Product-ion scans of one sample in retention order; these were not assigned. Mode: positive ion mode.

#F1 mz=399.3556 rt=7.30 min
intense [above 30% of base peak] at m/z 97.035 / 109.037 / 399.355.
moderate [5-30%] at m/z 81.037 / 95.055 / 109.073 / 119.058 / 123.054 / 147.093 / 163.089 / 173.112 / 177.108 / 381.344.
faint [below 5%] at m/z 107.058 / 110.041 / 149.110 / 159.095 / 187.129.

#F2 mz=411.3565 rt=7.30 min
intense [above 30% of base peak] at m/z 69.035 / 83.053 / 97.035 / 109.036 / 326.331 / 411.356.
moderate [5-30%] at m/z 95.055 / 98.037 / 105.042 / 109.072 / 110.040 / 123.054 / 139.121 / 149.109 / 322.240 / 327.342 / 408.353 / 409.349.

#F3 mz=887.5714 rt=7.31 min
intense [above 30% of base peak] at m/z 591.260 / 592.264 / 607.256 / 609.270 / 885.556 / 887.567.
moderate [5-30%] at m/z 531.237 / 547.233 / 548.237 / 549.246 / 559.231 / 593.267 / 606.243 / 608.261 / 610.273 / 635.247 / 869.562 / 870.563.

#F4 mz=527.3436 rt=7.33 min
intense [above 30% of base peak] at m/z 527.343.
faint [below 5%] at m/z 105.043 / 164.085 / 217.068 / 233.097 / 248.115 / 253.141 / 267.081 / 415.214 / 416.219 / 455.245 / 456.255 / 457.259 / 488.246 / 489.249 / 524.466 / 525.464.

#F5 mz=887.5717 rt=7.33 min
intense [above 30% of base peak] at m/z 591.260 / 592.262 / 607.254 / 608.261 / 609.270 / 885.557 / 887.568.
moderate [5-30%] at m/z 531.236 / 547.232 / 548.235 / 549.246 / 559.235 / 593.269 / 606.249 / 610.273 / 635.250 / 869.561 / 870.565.

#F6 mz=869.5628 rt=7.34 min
intense [above 30% of base peak] at m/z 591.260 / 869.561.
moderate [5-30%] at m/z 592.264 / 593.270.
faint [below 5%] at m/z 117.043 / 531.234 / 532.242 / 533.252 / 537.221 / 559.227 / 589.242 / 590.246 / 594.276 / 638.434 / 639.439 / 866.573 / 867.544 / 867.618.

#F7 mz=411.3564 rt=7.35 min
intense [above 30% of base peak] at m/z 83.054 / 97.035 / 109.037 / 411.357.
moderate [5-30%] at m/z 69.035 / 81.038 / 95.055 / 97.071 / 98.038 / 110.041 / 123.053 / 139.125 / 145.079 / 326.335 / 327.259 / 327.335 / 408.355 / 409.358.

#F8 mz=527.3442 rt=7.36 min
intense [above 30% of base peak] at m/z 527.343.
moderate [5-30%] at m/z 524.463.
faint [below 5%] at m/z 164.086 / 187.055 / 217.069 / 233.097 / 248.112 / 253.140 / 267.085 / 276.110 / 415.215 / 416.218 / 455.248 / 456.257 / 457.258 / 488.248 / 489.247 / 525.444.

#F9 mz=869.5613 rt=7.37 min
intense [above 30% of base peak] at m/z 591.260 / 869.561.
moderate [5-30%] at m/z 592.265 / 593.271.
faint [below 5%] at m/z 117.042 / 531.234 / 533.248 / 534.251 / 589.242 / 591.188 / 594.269 / 638.449 / 865.618 / 866.588 / 866.703 / 867.445 / 867.544 / 867.610.

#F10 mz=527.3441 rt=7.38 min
intense [above 30% of base peak] at m/z 527.344.
faint [below 5%] at m/z 111.090 / 164.086 / 217.067 / 233.096 / 248.113 / 253.138 / 267.082 / 276.109 / 415.213 / 416.220 / 455.250 / 456.256 / 457.260 / 488.247 / 489.249 / 524.463 / 525.437.

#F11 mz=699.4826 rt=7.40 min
intense [above 30% of base peak] at m/z 699.482.
moderate [5-30%] at m/z 311.284 / 613.443 / 614.447.
faint [below 5%] at m/z 105.042 / 164.085 / 165.102 / 237.061 / 312.288 / 527.400 / 615.455 / 696.415 / 696.527 / 696.595 / 696.649 / 697.512 / 697.570 / 697.644.

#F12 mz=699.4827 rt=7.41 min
intense [above 30% of base peak] at m/z 699.483.
moderate [5-30%] at m/z 311.285 / 613.444 / 614.450.
faint [below 5%] at m/z 105.041 / 165.107 / 237.064 / 290.128 / 312.289 / 527.406 / 528.401 / 615.452 / 696.435 / 696.535 / 696.649 / 697.430 / 697.561 / 697.654.

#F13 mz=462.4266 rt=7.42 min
intense [above 30% of base peak] at m/z 182.098 / 184.114 / 459.379 / 459.467 / 460.385.
moderate [5-30%] at m/z 83.054 / 84.997 / 95.057 / 97.075 / 111.088 / 112.011 / 167.971 / 185.119 / 225.025 / 299.053 / 364.314 / 460.459 / 462.426.

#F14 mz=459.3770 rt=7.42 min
intense [above 30% of base peak] at m/z 182.098 / 184.114 / 457.348 / 459.376.
moderate [5-30%] at m/z 83.055 / 84.998 / 100.083 / 102.028 / 112.012 / 149.109 / 183.103 / 185.115 / 364.307 / 391.402 / 456.355 / 456.432 / 457.402 / 457.446.

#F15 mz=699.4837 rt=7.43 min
intense [above 30% of base peak] at m/z 699.482.
moderate [5-30%] at m/z 311.285 / 613.443 / 614.449 / 697.571.
faint [below 5%] at m/z 105.041 / 117.043 / 237.064 / 299.045 / 312.288 / 362.332 / 527.404 / 528.403 / 615.452 / 696.559 / 696.650 / 697.415 / 697.649.

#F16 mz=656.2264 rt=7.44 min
intense [above 30% of base peak] at m/z 237.064.
moderate [5-30%] at m/z 238.065 / 239.063 / 311.087 / 316.179 / 654.533.
faint [below 5%] at m/z 105.040 / 163.038 / 181.051 / 270.171 / 298.169 / 315.173 / 402.238 / 618.408 / 653.449 / 653.521 / 654.503 / 654.600.

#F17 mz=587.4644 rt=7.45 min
intense [above 30% of base peak] at m/z 333.231 / 587.464.
moderate [5-30%] at m/z 291.180 / 334.234 / 585.457 / 585.486.
faint [below 5%] at m/z 95.055 / 105.042 / 109.072 / 287.226 / 293.197 / 474.309 / 530.373 / 545.413 / 558.014 / 584.469 / 584.540 / 585.395.

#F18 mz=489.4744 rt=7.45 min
intense [above 30% of base peak] at m/z 489.475.
moderate [5-30%] at m/z 151.100 / 166.125 / 198.119 / 207.167 / 487.493.
faint [below 5%] at m/z 110.056 / 114.099 / 142.050 / 152.105 / 167.131 / 199.121 / 221.183 / 419.391 / 486.398 / 486.496 / 487.316 / 487.397.

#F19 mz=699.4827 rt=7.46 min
intense [above 30% of base peak] at m/z 699.482.
moderate [5-30%] at m/z 311.284 / 613.445 / 614.446.
faint [below 5%] at m/z 105.042 / 237.065 / 312.287 / 362.334 / 527.406 / 528.408 / 615.452 / 696.380 / 696.545 / 696.646 / 697.399 / 697.530 / 697.570 / 697.647.

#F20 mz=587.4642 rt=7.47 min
intense [above 30% of base peak] at m/z 333.231 / 587.464.
moderate [5-30%] at m/z 291.182 / 334.235 / 474.308 / 584.484 / 584.538 / 585.485.
faint [below 5%] at m/z 105.041 / 109.072 / 293.198 / 418.242 / 475.309 / 530.371 / 531.382 / 545.407 / 558.018 / 584.422.

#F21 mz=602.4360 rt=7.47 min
intense [above 30% of base peak] at m/z 90.061 / 117.044 / 562.386 / 563.385 / 564.382 / 565.383 / 599.490 / 600.357 / 600.498.
moderate [5-30%] at m/z 91.023 / 97.072 / 105.043 / 109.074 / 119.059 / 131.062 / 201.144 / 599.363 / 600.435.

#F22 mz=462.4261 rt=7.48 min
intense [above 30% of base peak] at m/z 97.071 / 121.074 / 184.113 / 459.463.
moderate [5-30%] at m/z 84.998 / 95.055 / 105.042 / 131.061 / 163.127 / 167.972 / 299.049 / 364.316 / 403.354 / 404.233 / 432.232 / 459.372 / 460.395 / 460.488.

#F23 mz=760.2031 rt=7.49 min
intense [above 30% of base peak] at m/z 223.047 / 299.050 / 355.061 / 356.061 / 371.093.
moderate [5-30%] at m/z 224.047 / 225.028 / 281.039 / 284.997 / 297.071 / 300.052 / 301.048 / 357.059 / 359.019 / 372.094 / 373.086 / 429.081 / 430.083.

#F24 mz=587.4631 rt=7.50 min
intense [above 30% of base peak] at m/z 333.230 / 587.463.
moderate [5-30%] at m/z 150.018 / 165.105 / 291.183 / 334.233 / 474.308 / 545.423 / 558.021 / 584.537 / 585.479 / 585.537.
faint [below 5%] at m/z 105.042 / 147.096 / 257.212 / 293.198 / 421.174 / 550.393.

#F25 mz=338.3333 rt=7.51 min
intense [above 30% of base peak] at m/z 256.249.
moderate [5-30%] at m/z 86.030 / 102.062 / 105.041 / 107.059 / 125.070 / 139.085 / 223.075 / 257.253 / 279.145 / 296.319 / 338.331.
faint [below 5%] at m/z 95.057 / 336.169.

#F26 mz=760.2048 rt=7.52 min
intense [above 30% of base peak] at m/z 223.047 / 299.051 / 355.061 / 356.062 / 371.094.
moderate [5-30%] at m/z 224.049 / 225.028 / 266.986 / 281.039 / 284.998 / 297.071 / 300.051 / 301.049 / 357.060 / 359.022 / 372.096 / 373.088 / 429.084.

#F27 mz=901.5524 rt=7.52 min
intense [above 30% of base peak] at m/z 533.253 / 592.268 / 593.274 / 869.526 / 901.552.
moderate [5-30%] at m/z 519.239 / 520.243 / 521.252 / 534.257 / 548.277 / 591.261 / 594.281 / 625.269 / 814.503 / 867.547 / 870.525 / 883.546 / 884.546.

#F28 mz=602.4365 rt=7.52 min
intense [above 30% of base peak] at m/z 90.061 / 562.382 / 563.385 / 564.382 / 565.384 / 600.360.
moderate [5-30%] at m/z 91.025 / 105.041 / 117.043 / 119.059 / 131.060 / 173.112 / 201.147 / 566.383 / 599.360 / 599.469 / 600.494 / 600.541.

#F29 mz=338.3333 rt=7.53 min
intense [above 30% of base peak] at m/z 256.250.
moderate [5-30%] at m/z 83.055 / 107.063 / 128.079 / 135.093 / 235.115 / 257.252 / 279.106 / 279.145 / 296.322 / 338.331.

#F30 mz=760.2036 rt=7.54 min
intense [above 30% of base peak] at m/z 223.047 / 299.051 / 355.062 / 356.063 / 371.092.
moderate [5-30%] at m/z 224.047 / 225.027 / 281.038 / 284.998 / 297.071 / 300.051 / 301.048 / 357.059 / 359.021 / 372.094 / 373.082 / 429.083 / 430.086.

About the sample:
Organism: Moorena bouillonii
Acquired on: impact HD
This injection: latitude and longitude as deposited: 13.44 N, 144.64 E; shrimp association: shrimp; setting: Guam; material: cyanobacterial biomass; extract: dichloromethane-methanol (2:1)
Title: Moorena bouillonii extracts
